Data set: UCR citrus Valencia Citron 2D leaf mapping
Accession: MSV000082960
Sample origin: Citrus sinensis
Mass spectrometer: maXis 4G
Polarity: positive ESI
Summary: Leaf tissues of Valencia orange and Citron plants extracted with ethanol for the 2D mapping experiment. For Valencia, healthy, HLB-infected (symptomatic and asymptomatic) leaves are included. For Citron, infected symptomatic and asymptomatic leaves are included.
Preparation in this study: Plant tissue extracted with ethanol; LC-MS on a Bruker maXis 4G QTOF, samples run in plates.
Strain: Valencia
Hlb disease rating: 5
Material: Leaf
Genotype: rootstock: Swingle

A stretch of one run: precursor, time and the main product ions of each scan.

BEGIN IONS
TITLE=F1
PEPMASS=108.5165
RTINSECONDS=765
108.517 999
107.016 365
99.510 269
99.494 211
98.669 135
97.009 365
90.494 269
77.533 308
END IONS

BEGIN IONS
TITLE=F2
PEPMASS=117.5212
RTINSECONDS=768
116.017 756
94.943 405
77.055 702
76.932 999
74.944 756
END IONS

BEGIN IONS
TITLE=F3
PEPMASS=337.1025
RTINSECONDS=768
337.106 999
335.241 86
331.867 75
319.302 62
311.170 58
307.874 51
293.990 99
291.190 38
280.909 62
278.817 62
256.914 79
212.197 65
209.036 62
195.119 55
187.103 127
162.902 48
END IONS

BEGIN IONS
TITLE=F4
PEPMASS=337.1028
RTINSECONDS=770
337.101 999
335.216 114
330.889 128
323.138 79
312.988 62
312.879 198
306.921 70
282.283 53
280.113 88
277.133 84
272.846 92
245.182 88
228.140 84
218.867 106
158.962 163
154.073 185
139.999 92
135.120 66
END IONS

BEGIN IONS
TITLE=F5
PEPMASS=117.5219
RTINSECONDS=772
94.943 333
76.929 999
76.040 381
END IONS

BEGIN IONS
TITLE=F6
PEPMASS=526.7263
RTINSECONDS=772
524.972 73
480.866 77
462.698 84
456.710 87
454.834 94
343.785 84
284.818 205
283.274 115
227.235 77
208.912 73
192.902 73
191.902 178
190.899 999
184.888 313
162.897 73
155.973 70
135.003 94
107.968 118
END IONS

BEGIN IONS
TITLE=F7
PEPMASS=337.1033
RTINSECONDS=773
337.099 999
335.227 134
311.878 106
309.898 130
307.867 111
300.816 102
290.871 102
270.922 92
270.850 120
244.879 111
238.253 116
206.216 153
184.892 120
180.028 162
165.108 106
158.962 148
153.125 97
85.099 106
END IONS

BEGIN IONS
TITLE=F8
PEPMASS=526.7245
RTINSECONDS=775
523.603 151
495.318 151
446.729 112
360.783 116
358.824 194
320.853 112
289.917 121
242.846 121
234.899 121
208.910 233
192.909 151
191.905 202
190.903 999
189.076 121
188.904 245
141.995 112
90.976 103
82.946 138
END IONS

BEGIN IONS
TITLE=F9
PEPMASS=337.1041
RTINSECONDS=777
337.102 999
321.316 95
289.848 76
288.886 110
255.964 49
231.928 125
230.868 129
225.102 64
221.082 76
215.862 42
209.106 83
193.121 79
190.896 91
115.960 95
END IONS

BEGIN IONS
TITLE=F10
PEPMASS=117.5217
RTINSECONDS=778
112.951 999
94.944 692
93.956 999
END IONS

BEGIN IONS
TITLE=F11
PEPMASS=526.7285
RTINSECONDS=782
482.300 125
417.753 121
356.083 140
332.962 125
321.874 188
320.860 106
291.825 106
282.290 174
220.995 121
218.933 150
205.962 111
192.898 106
191.900 343
190.974 154
190.899 999
190.872 121
190.149 116
82.942 111
END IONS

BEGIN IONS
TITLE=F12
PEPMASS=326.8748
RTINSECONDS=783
286.052 143
285.911 246
285.105 123
284.904 274
281.901 274
279.906 404
265.254 143
264.898 135
262.901 274
261.895 999
243.885 444
241.057 119
233.898 198
229.052 115
188.904 119
158.963 396
115.965 333
90.974 218
END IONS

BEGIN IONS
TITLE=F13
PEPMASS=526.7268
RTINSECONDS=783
442.769 89
388.846 78
387.081 78
357.066 78
306.864 85
302.798 78
271.047 92
263.102 92
260.835 114
226.948 75
208.910 85
206.916 78
191.898 213
190.899 999
189.014 92
175.052 92
162.909 153
157.021 89
END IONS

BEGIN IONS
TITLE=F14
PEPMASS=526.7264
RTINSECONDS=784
524.839 113
500.992 118
484.257 113
400.722 103
375.211 103
357.156 118
318.006 103
278.857 166
226.952 113
208.912 431
191.904 108
190.968 108
190.900 999
177.113 108
169.012 162
162.903 171
90.977 171
80.947 176
END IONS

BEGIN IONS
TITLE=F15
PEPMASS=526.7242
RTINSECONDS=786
524.985 107
463.676 82
420.798 79
379.824 79
371.175 97
359.051 104
358.814 100
337.165 100
300.815 79
284.800 75
262.833 97
262.092 143
222.920 107
209.911 115
208.909 172
190.901 999
190.059 97
187.921 86
END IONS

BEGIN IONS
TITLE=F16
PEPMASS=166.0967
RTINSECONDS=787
166.099 999
150.062 55
149.070 58
148.089 105
147.094 68
139.984 42
126.063 39
125.080 44
123.091 97
122.976 81
122.097 84
109.090 76
83.059 71
END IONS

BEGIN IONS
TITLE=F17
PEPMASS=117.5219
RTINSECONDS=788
98.962 999
END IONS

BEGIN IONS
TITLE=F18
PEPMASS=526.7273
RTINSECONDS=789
523.484 66
484.718 57
480.016 55
367.841 64
354.979 62
328.217 73
320.764 89
317.030 50
222.837 68
209.908 62
208.914 89
191.896 103
190.899 999
188.904 55
187.937 73
184.890 123
145.052 78
135.096 46
END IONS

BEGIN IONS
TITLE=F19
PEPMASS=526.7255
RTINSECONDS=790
525.212 102
523.595 366
523.381 128
503.957 106
503.864 102
463.699 119
393.101 102
386.980 111
380.831 123
360.799 123
317.141 115
290.158 111
236.027 106
208.912 293
206.912 106
190.901 999
162.910 166
90.981 140
END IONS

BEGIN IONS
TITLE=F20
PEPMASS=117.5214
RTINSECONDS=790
107.022 514
104.016 913
102.043 999
94.940 514
92.948 714
76.930 970
75.054 742
END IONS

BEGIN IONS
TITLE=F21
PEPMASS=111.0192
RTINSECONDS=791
111.019 240
109.018 135
107.011 211
106.014 582
100.012 113
98.006 310
97.100 31
97.008 999
89.000 53
88.002 273
78.997 33
END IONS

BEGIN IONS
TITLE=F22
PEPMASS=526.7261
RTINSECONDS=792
524.355 84
523.586 72
521.573 76
461.980 112
461.755 128
442.721 112
298.862 108
282.279 76
256.803 68
209.914 173
208.911 80
191.895 96
190.901 999
188.902 80
184.888 80
184.005 100
135.983 108
118.969 108
END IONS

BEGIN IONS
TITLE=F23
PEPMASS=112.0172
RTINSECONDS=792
112.015 137
110.015 211
109.018 144
107.010 33
106.014 568
102.954 41
100.013 67
99.006 49
98.009 329
97.136 49
97.059 40
97.009 999
96.019 37
95.056 37
92.999 75
89.001 164
88.003 439
78.999 65
END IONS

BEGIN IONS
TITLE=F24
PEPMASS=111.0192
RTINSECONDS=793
111.021 241
109.019 261
108.970 27
107.012 216
106.014 651
101.011 67
100.963 56
100.011 74
98.007 328
97.009 999
89.999 69
89.003 69
88.989 31
88.003 288
78.996 71
END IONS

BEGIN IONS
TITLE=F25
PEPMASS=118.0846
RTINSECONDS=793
118.086 999
109.044 35
100.097 49
76.930 51
END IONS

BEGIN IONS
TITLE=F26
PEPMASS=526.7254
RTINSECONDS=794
524.336 84
524.267 64
488.707 64
485.000 87
462.692 84
370.152 67
342.769 64
322.945 87
231.936 67
216.919 64
208.913 223
192.904 89
191.900 148
190.902 999
190.869 103
186.046 70
171.106 78
80.945 64
END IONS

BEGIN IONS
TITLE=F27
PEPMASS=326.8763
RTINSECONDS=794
302.919 152
285.106 189
284.901 209
279.904 710
271.095 173
263.886 225
262.885 148
261.892 999
256.887 185
251.904 189
243.889 180
235.898 128
233.899 233
220.869 160
162.903 193
158.967 281
116.968 233
90.976 618
END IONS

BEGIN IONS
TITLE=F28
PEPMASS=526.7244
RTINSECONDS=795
524.167 87
456.911 87
359.075 81
293.864 78
290.857 99
268.855 75
264.270 69
212.118 138
210.920 72
209.911 111
208.917 135
203.155 69
192.903 84
191.904 174
190.902 999
188.911 102
184.889 69
107.968 69
END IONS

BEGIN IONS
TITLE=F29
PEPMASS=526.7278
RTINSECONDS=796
479.765 57
392.024 57
384.870 90
301.915 70
283.120 64
262.854 62
256.888 62
208.912 180
200.935 95
192.901 90
191.901 190
190.901 999
189.027 77
185.993 70
182.152 59
162.908 72
158.982 64
136.984 93
END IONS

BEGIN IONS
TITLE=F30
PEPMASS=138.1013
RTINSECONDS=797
138.101 999
122.084 98
118.957 69
116.971 134
94.066 65
80.941 90
END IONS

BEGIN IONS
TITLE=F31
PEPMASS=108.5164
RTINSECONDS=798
108.516 999
88.002 266
END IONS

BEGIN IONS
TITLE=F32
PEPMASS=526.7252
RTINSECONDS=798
523.593 85
504.081 66
464.832 76
450.750 71
288.830 93
279.821 57
278.968 66
271.015 66
261.891 57
219.937 59
208.909 85
204.091 69
192.900 57
191.895 88
191.026 69
190.899 999
188.904 154
161.069 64
END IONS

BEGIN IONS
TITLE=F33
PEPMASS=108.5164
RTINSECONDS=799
97.010 999
88.100 959
END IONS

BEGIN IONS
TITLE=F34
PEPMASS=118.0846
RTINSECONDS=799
118.085 999
112.956 76
100.041 65
94.942 40
76.932 69
75.054 90
END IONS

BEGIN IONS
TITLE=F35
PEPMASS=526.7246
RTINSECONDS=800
523.597 194
482.528 118
462.772 85
363.839 76
359.044 76
345.812 79
324.920 69
247.890 72
238.903 105
208.913 342
206.873 69
191.901 177
190.901 999
190.877 187
187.051 115
184.887 115
117.964 102
80.946 89
END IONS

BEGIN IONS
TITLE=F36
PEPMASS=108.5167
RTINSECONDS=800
108.514 999
99.509 500
88.000 517
END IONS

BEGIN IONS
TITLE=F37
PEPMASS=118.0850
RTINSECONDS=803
118.084 999
112.952 61
76.933 49
END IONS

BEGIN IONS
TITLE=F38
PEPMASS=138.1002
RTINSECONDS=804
138.102 999
122.079 59
109.079 59
END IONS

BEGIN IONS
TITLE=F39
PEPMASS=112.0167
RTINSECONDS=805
112.015 52
110.018 70
109.014 186
108.013 60
107.012 88
106.015 505
104.953 78
101.005 72
100.013 163
98.010 259
97.069 67
97.008 999
96.975 88
93.000 62
89.001 191
88.004 740
83.058 57
83.040 57
END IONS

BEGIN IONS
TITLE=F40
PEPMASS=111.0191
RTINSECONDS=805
111.018 253
109.015 83
107.087 27
107.012 169
106.013 471
103.076 133
98.005 167
97.009 999
89.000 275
88.083 83
88.006 194
79.883 79
78.997 145
END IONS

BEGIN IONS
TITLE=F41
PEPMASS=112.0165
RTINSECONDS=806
112.015 119
110.014 90
109.020 287
108.011 82
107.011 221
106.014 675
100.951 87
100.011 208
99.002 63
98.006 200
97.068 82
97.008 999
93.034 69
89.003 155
88.003 235
END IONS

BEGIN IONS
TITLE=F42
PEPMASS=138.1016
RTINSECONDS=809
138.100 999
116.974 60
110.066 44
109.074 70
98.958 50
98.095 65
97.084 65
80.945 50
80.047 55
76.885 110
END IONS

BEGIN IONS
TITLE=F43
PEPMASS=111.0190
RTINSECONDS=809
111.020 188
109.021 52
108.901 33
108.093 31
108.027 52
106.013 262
101.013 144
100.009 113
98.004 205
97.070 76
97.009 999
89.000 48
88.002 356
86.058 39
END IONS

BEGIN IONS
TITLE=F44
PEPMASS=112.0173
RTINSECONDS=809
112.017 32
110.016 147
107.011 176
106.013 564
102.011 28
101.008 76
100.011 54
99.007 31
98.007 307
97.129 27
97.061 49
97.008 999
96.071 26
92.949 27
89.000 65
88.003 227
END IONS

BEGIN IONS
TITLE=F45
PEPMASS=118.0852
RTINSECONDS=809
118.084 999
93.956 86
76.929 59
END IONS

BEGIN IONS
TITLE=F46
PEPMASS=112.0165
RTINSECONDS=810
112.014 166
110.015 107
109.019 268
106.014 973
105.991 85
104.047 90
103.916 66
102.010 66
100.995 69
100.115 71
100.014 166
98.008 358
97.118 62
97.010 999
90.004 161
89.001 396
88.002 240
78.998 169
END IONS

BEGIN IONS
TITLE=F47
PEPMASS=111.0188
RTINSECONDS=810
111.020 113
109.019 281
106.014 999
101.010 104
100.013 310
98.008 272
97.009 919
91.012 120
89.000 104
88.004 922
87.966 107
81.046 61
79.994 97
79.000 113
78.949 129
END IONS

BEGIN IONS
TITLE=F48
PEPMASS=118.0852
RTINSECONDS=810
118.085 999
102.941 66
END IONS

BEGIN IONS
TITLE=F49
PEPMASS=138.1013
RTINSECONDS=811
138.100 999
121.074 57
116.966 71
115.963 105
114.908 115
110.070 81
99.080 105
96.080 54
96.063 64
END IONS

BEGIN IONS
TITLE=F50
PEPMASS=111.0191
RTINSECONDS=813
111.018 146
107.010 79
106.014 712
100.014 230
98.001 146
97.009 999
90.938 72
89.002 223
88.003 283
83.059 62
75.021 82
END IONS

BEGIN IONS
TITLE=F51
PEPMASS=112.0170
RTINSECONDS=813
112.020 134
110.016 140
109.018 219
108.007 41
107.011 198
106.013 446
101.123 37
101.008 35
100.013 50
98.007 460
97.098 50
97.009 999
94.030 50
89.001 56
88.003 217
78.998 41
END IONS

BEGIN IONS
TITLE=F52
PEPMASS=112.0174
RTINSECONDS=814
110.011 160
109.017 543
106.101 119
106.015 813
104.122 49
102.011 78
100.013 230
98.008 639
97.008 999
96.940 72
93.952 88
93.003 67
91.007 72
88.998 75
88.939 80
88.003 404
80.000 122
78.997 132
END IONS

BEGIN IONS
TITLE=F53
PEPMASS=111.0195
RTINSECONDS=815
111.019 271
109.017 71
107.012 352
106.014 702
99.000 34
98.006 276
97.009 999
94.049 63
93.001 68
89.003 110
88.004 668
END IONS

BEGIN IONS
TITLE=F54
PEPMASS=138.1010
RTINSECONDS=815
138.102 999
122.081 37
118.021 57
98.069 33
97.039 62
80.947 37
END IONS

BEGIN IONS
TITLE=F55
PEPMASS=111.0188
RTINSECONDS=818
109.017 218
108.963 68
107.010 135
106.014 265
105.990 55
101.012 64
100.016 126
98.007 143
97.110 45
97.079 66
97.009 999
89.003 73
88.053 75
88.003 130
84.077 66
END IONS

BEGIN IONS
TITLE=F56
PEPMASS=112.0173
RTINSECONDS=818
112.016 97
110.016 142
109.952 51
109.921 72
109.019 184
109.003 130
107.010 78
106.013 999
101.007 36
98.007 374
97.009 857
90.000 87
89.959 91
89.101 103
89.004 85
88.003 344
82.065 87
79.000 226
END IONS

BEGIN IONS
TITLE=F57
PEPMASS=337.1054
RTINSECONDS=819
337.103 999
335.265 71
319.096 75
278.031 53
269.130 71
268.949 75
268.138 96
202.922 46
177.063 78
170.882 64
168.061 75
167.922 124
160.070 82
80.952 135
END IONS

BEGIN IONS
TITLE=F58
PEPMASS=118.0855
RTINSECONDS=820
118.085 999
85.039 47
END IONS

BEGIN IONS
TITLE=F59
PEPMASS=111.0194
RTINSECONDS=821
111.022 61
109.017 163
107.012 200
106.013 999
101.010 144
100.014 57
98.007 61
97.009 585
89.001 70
88.003 446
82.054 61
78.998 131
END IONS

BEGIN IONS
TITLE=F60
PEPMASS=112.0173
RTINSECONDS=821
110.008 59
109.018 122
107.011 384
106.014 637
105.931 51
101.008 51
98.007 651
97.008 999
96.983 88
89.002 64
88.004 113
82.936 73
78.995 140
END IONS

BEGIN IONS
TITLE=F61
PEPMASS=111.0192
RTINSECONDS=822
111.018 208
109.015 184
107.013 169
106.013 611
100.012 226
98.961 113
98.008 71
97.007 939
88.003 999
87.982 81
END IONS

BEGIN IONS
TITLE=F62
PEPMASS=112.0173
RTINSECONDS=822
110.017 94
107.014 198
106.015 696
102.008 94
101.946 49
100.012 191
99.005 105
98.938 71
98.006 517
97.008 999
88.997 180
88.003 479
83.059 79
79.998 94
78.998 112
END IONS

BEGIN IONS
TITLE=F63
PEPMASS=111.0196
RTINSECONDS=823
111.019 113
109.017 117
107.014 39
106.014 446
105.993 46
100.013 101
98.004 168
97.009 999
96.065 32
89.001 140
88.056 46
88.001 179
END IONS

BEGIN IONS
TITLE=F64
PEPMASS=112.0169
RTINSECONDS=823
110.021 128
107.013 569
106.015 999
100.013 238
98.008 158
97.008 633
96.041 121
95.060 121
94.065 68
89.003 256
88.007 192
END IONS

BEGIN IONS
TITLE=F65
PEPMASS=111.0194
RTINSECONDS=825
111.022 28
109.017 183
107.014 56
106.014 388
100.011 33
99.005 106
98.854 38
98.008 103
97.009 999
91.998 52
88.005 273
END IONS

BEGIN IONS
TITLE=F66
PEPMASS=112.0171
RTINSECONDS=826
112.016 119
110.015 100
109.017 276
108.011 222
107.012 390
106.014 739
100.013 295
98.006 643
97.112 107
97.060 69
97.009 999
96.871 65
93.998 122
92.998 210
89.003 84
END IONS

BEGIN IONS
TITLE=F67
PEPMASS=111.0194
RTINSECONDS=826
107.011 78
106.013 522
100.016 222
98.000 119
97.008 999
88.001 156
84.043 95
83.060 95
78.999 107
END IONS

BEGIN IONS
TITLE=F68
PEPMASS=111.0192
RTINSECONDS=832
111.015 30
109.008 83
107.012 65
106.013 521
100.940 49
100.015 83
98.006 121
97.008 999
93.997 70
92.024 79
88.004 366
END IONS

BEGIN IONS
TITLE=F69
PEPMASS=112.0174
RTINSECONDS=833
110.014 94
107.010 147
106.126 63
106.010 555
105.065 94
101.024 37
98.996 94
98.007 772
97.010 999
95.059 114
90.000 77
89.000 70
88.003 220
82.053 107
END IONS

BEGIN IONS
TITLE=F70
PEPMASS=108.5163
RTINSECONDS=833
108.513 999
99.511 406
75.780 478
END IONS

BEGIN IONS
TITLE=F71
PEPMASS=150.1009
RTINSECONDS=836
150.102 999
134.042 99
133.072 119
110.071 103
108.077 78
93.066 136
92.046 90
82.943 152
80.946 115
END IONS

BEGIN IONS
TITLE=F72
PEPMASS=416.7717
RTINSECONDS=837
415.229 103
396.810 99
388.374 108
360.820 82
359.810 95
352.125 77
338.839 103
336.986 69
248.948 77
244.840 69
238.952 82
210.974 95
190.902 392
185.890 146
140.967 90
107.963 142
82.944 190
80.947 999
END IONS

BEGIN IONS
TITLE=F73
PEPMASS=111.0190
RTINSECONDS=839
111.018 184
109.011 174
107.003 297
106.049 123
106.014 917
100.009 113
98.003 143
97.008 999
89.000 287
88.002 784
83.998 133
83.059 231
79.001 169
END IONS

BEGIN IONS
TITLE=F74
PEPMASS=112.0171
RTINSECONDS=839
110.009 100
109.020 300
108.010 138
107.012 377
106.017 534
100.012 357
99.006 131
98.004 327
97.009 999
88.004 680
79.000 119
76.938 138
END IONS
